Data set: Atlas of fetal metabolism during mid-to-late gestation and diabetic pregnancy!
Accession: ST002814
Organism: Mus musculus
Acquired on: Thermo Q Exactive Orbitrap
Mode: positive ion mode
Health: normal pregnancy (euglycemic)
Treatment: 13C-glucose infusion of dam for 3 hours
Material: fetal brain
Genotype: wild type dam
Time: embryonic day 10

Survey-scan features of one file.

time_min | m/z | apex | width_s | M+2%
11.11 | 133.104 | 1.2e4 | 24 | -
11.11 | 133.087 | 1.1e4 | 28 | -
11.11 | 116.057 | 1.1e4 | 28 | -
11.11 | 133.119 | 1.1e4 | 21 | -
11.11 | 253.097 | 7.1e3 | 17 | -
11.11 | 157.086 | 5.7e3 | 63 | -
11.11 | 410.030 | 5.6e3 | 53 | -
11.11 | 156.025 | 5.4e3 | 35 | -
11.11 | 172.169 | 4.8e3 | 49 | -
11.17 | 133.080 | 5.1e4 | 21 | -
11.17 | 306.075 | 2.1e4 | 17 | -
11.17 | 133.077 | 1.0e4 | 24 | -
11.17 | 252.063 | 5.0e3 | 14 | -
11.23 | 164.930 | 3.5e4 | 67 | -
11.23 | 424.101 | 2.9e4 | 18 | -
11.23 | 243.157 | 1.6e4 | 25 | -
11.23 | 372.035 | 1.5e4 | 25 | -
11.23 | 354.035 | 9.5e3 | 77 | -
11.23 | 322.965 | 7.8e3 | 67 | -
11.23 | 140.021 | 6.0e3 | 84 | -
11.23 | 198.007 | 5.4e3 | 42 | -
11.23 | 171.120 | 5.4e3 | 63 | -
11.23 | 170.129 | 5.0e3 | 35 | -
11.29 | 201.973 | 2.7e4 | 74 | -
11.29 | 188.175 | 1.4e4 | 77 | -
11.29 | 262.906 | 1.3e4 | 70 | -
11.29 | 204.007 | 8.6e3 | 74 | -
11.29 | 190.132 | 7.3e3 | 18 | -
11.29 | 143.048 | 6.7e3 | 77 | -
11.29 | 185.117 | 6.0e3 | 70 | -
11.29 | 193.002 | 5.5e3 | 42 | -
11.29 | 100.025 | 5.0e3 | 42 | -
11.29 | 188.958 | 4.9e3 | 42 | -
11.29 | 164.008 | 4.8e3 | 21 | -
11.29 | 178.986 | 4.8e3 | 49 | -
11.35 | 142.948 | 1.0e5 | 81 | -
11.35 | 223.954 | 2.6e4 | 63 | -
11.35 | 220.925 | 2.5e4 | 74 | -
11.35 | 242.999 | 2.2e4 | 74 | -
11.35 | 161.074 | 1.8e4 | 21 | -
11.35 | 161.106 | 1.6e4 | 14 | -
11.35 | 161.150 | 1.2e4 | 21 | -
11.35 | 222.920 | 1.1e4 | 63 | -
11.35 | 297.916 | 7.9e3 | 63 | -
11.35 | 161.134 | 7.7e3 | 18 | -
11.35 | 205.093 | 7.6e3 | 21 | -
11.35 | 207.134 | 7.3e3 | 32 | -
11.35 | 212.033 | 5.9e3 | 42 | -
11.35 | 354.023 | 5.8e3 | 49 | -
11.41 | 372.215 | 3.1e4 | 21 | -
11.41 | 183.110 | 2.8e4 | 21 | -
11.41 | 217.950 | 2.7e4 | 77 | -
11.41 | 144.102 | 1.6e4 | 46 | -
11.41 | 239.932 | 1.3e4 | 67 | -
11.41 | 162.126 | 1.1e4 | 21 | -
11.41 | 281.087 | 1.1e4 | 14 | -
11.41 | 362.984 | 8.4e3 | 56 | -
11.41 | 188.139 | 8.3e3 | 21 | -
11.41 | 180.904 | 8.0e3 | 53 | -
11.41 | 303.920 | 7.3e3 | 53 | -
11.41 | 205.118 | 5.4e3 | 42 | -
11.41 | 154.086 | 4.6e3 | 35 | -
11.41 | 186.912 | 4.6e3 | 25 | -
11.47 | 341.002 | 1.6e4 | 59 | -
11.47 | 358.029 | 1.4e4 | 21 | -
11.47 | 205.004 | 1.1e4 | 77 | -
11.47 | 157.170 | 8.1e3 | 77 | -
11.47 | 237.012 | 5.1e3 | 21 | -
11.47 | 188.092 | 4.4e3 | 28 | -
11.52 | 212.091 | 1.2e5 | 14 | -
11.52 | 598.067 | 8.6e4 | 18 | 25
11.52 | 604.087 | 3.0e4 | 18 | -
11.52 | 603.024 | 3.0e4 | 18 | -
11.52 | 261.120 | 2.4e4 | 53 | -
11.52 | 405.008 | 2.2e4 | 18 | -
11.52 | 601.077 | 1.8e4 | 18 | -
11.52 | 603.083 | 1.2e4 | 14 | -
11.52 | 422.035 | 9.9e3 | 14 | -
11.52 | 280.983 | 8.5e3 | 70 | -
11.52 | 128.082 | 6.3e3 | 39 | -
11.52 | 202.068 | 5.5e3 | 39 | -
11.52 | 249.196 | 4.8e3 | 25 | -
11.52 | 213.123 | 4.5e3 | 39 | -
11.52 | 118.082 | 4.4e3 | 39 | -
11.52 | 182.117 | 4.2e3 | 25 | -
11.52 | 134.045 | 4.0e3 | 18 | -
11.58 | 142.052 | 6.9e3 | 38 | -
11.58 | 135.080 | 5.3e3 | 21 | -
11.58 | 104.075 | 4.7e3 | 42 | -
11.64 | 523.997 | 5.9e4 | 31 | 19
11.64 | 160.108 | 1.7e4 | 42 | -
11.64 | 562.993 | 1.1e4 | 25 | -
11.64 | 118.120 | 8.0e3 | 83 | -
11.64 | 219.983 | 8.0e3 | 67 | -
11.64 | 529.013 | 7.4e3 | 14 | -
11.64 | 179.028 | 7.3e3 | 46 | -
11.64 | 96.958 | 7.0e3 | 67 | -
11.64 | 274.993 | 5.1e3 | 39 | -
11.64 | 113.108 | 4.0e3 | 18 | -
11.70 | 128.954 | 2.8e4 | 67 | -
11.70 | 563.976 | 1.4e4 | 25 | -
11.70 | 203.956 | 1.2e4 | 67 | -
11.70 | 527.006 | 8.7e3 | 25 | -
11.70 | 545.979 | 8.1e3 | 18 | -
11.70 | 581.003 | 6.5e3 | 21 | -
11.70 | 585.958 | 5.4e3 | 14 | -
11.70 | 545.964 | 5.2e3 | 18 | -
11.76 | 284.196 | 4.4e4 | 153 | -
11.76 | 122.006 | 3.4e4 | 74 | -
11.76 | 120.972 | 2.1e4 | 63 | -
11.76 | 186.944 | 1.6e4 | 49 | -
11.76 | 162.929 | 1.2e4 | 74 | -
11.76 | 291.068 | 1.1e4 | 77 | -
11.76 | 274.056 | 1.0e4 | 63 | -
11.76 | 180.062 | 1.0e4 | 63 | -
11.76 | 202.921 | 9.2e3 | 49 | -
11.76 | 313.000 | 7.5e3 | 53 | -
11.76 | 136.950 | 6.8e3 | 25 | -
11.76 | 277.094 | 6.0e3 | 49 | -
11.76 | 183.975 | 5.3e3 | 63 | -
11.76 | 240.998 | 5.0e3 | 32 | -
11.76 | 187.108 | 4.8e3 | 28 | -
11.76 | 225.020 | 4.8e3 | 28 | -
11.82 | 487.212 | 2.3e4 | 25 | -
11.82 | 209.069 | 1.4e4 | 49 | -
11.82 | 144.927 | 1.3e4 | 70 | -
11.82 | 256.059 | 1.1e4 | 76 | -
11.82 | 168.946 | 8.3e3 | 56 | -
11.82 | 297.960 | 8.0e3 | 70 | -
11.82 | 239.964 | 7.4e3 | 42 | -
11.82 | 428.275 | 7.1e3 | 39 | -
11.82 | 242.907 | 6.3e3 | 53 | -
11.82 | 290.034 | 5.9e3 | 53 | -
11.82 | 177.994 | 5.3e3 | 35 | -
11.82 | 183.098 | 4.5e3 | 25 | -
11.88 | 257.153 | 1.5e5 | 55 | -
11.88 | 325.160 | 8.0e4 | 28 | -
11.88 | 257.180 | 4.6e4 | 24 | -
11.88 | 347.141 | 1.7e4 | 24 | -
11.88 | 253.166 | 1.6e4 | 21 | -
11.88 | 351.937 | 4.6e3 | 28 | -
11.93 | 251.160 | 6.8e4 | 28 | -
11.93 | 137.071 | 6.2e4 | 28 | -
11.93 | 84.081 | 2.6e4 | 14 | -
11.93 | 252.163 | 2.2e4 | 24 | -
11.93 | 254.169 | 1.3e4 | 17 | -
11.93 | 256.175 | 1.1e4 | 101 | -
11.99 | 212.015 | 6.7e4 | 28 | -
11.99 | 289.041 | 2.5e4 | 31 | -
11.99 | 249.067 | 2.2e4 | 34 | -
11.99 | 311.035 | 1.3e4 | 24 | -
11.99 | 229.154 | 1.2e4 | 45 | -
11.99 | 260.171 | 1.2e4 | 14 | -
11.99 | 365.035 | 1.1e4 | 24 | -
11.99 | 252.048 | 5.7e3 | 20 | -
12.05 | 147.132 | 2.2e5 | 23 | -
12.05 | 267.112 | 6.3e4 | 30 | -
12.05 | 267.071 | 6.1e4 | 27 | -
12.05 | 147.088 | 5.8e4 | 20 | -
12.05 | 147.125 | 4.0e4 | 30 | -
12.05 | 147.103 | 3.6e4 | 30 | -
12.05 | 266.078 | 2.8e4 | 30 | -
12.05 | 204.134 | 2.7e4 | 20 | -
12.05 | 231.069 | 2.3e4 | 30 | -
12.05 | 255.097 | 2.2e4 | 34 | -
12.05 | 423.182 | 2.1e4 | 23 | -
12.05 | 429.141 | 1.9e4 | 20 | -
12.05 | 225.052 | 1.8e4 | 30 | -
12.05 | 212.118 | 1.7e4 | 13 | -
12.05 | 363.046 | 1.6e4 | 43 | -
12.05 | 130.102 | 1.4e4 | 17 | -
12.05 | 74.024 | 1.1e4 | 53 | -
12.05 | 169.036 | 1.1e4 | 13 | -
12.05 | 238.180 | 1.1e4 | 472 | -
12.05 | 399.156 | 9.9e3 | 13 | -
12.05 | 387.029 | 8.7e3 | 17 | -
12.05 | 169.119 | 7.8e3 | 17 | -
12.05 | 447.346 | 6.2e3 | 90 | -
12.10 | 315.200 | 1.5e5 | 17 | -
12.10 | 191.102 | 1.4e5 | 23 | -
12.10 | 315.187 | 1.4e5 | 20 | 14
12.10 | 84.081 | 9.6e4 | 23 | -
12.10 | 185.068 | 8.9e4 | 20 | -
12.10 | 210.108 | 8.1e4 | 27 | -
12.10 | 337.181 | 6.9e4 | 20 | -
12.10 | 129.102 | 6.7e4 | 27 | -
12.10 | 413.164 | 5.4e4 | 20 | -
12.10 | 337.169 | 5.1e4 | 23 | -
12.10 | 331.164 | 5.0e4 | 20 | -
12.10 | 289.053 | 4.8e4 | 27 | -
12.10 | 267.059 | 4.5e4 | 30 | -
12.10 | 359.163 | 4.1e4 | 20 | -
12.10 | 317.218 | 3.1e4 | 23 | -
12.10 | 461.292 | 3.0e4 | 17 | -
12.10 | 353.146 | 2.9e4 | 20 | -
12.10 | 483.274 | 2.7e4 | 13 | -
12.10 | 435.158 | 2.6e4 | 20 | -
12.10 | 477.270 | 2.4e4 | 17 | -
12.10 | 207.050 | 2.3e4 | 23 | -
12.10 | 435.146 | 2.2e4 | 27 | -
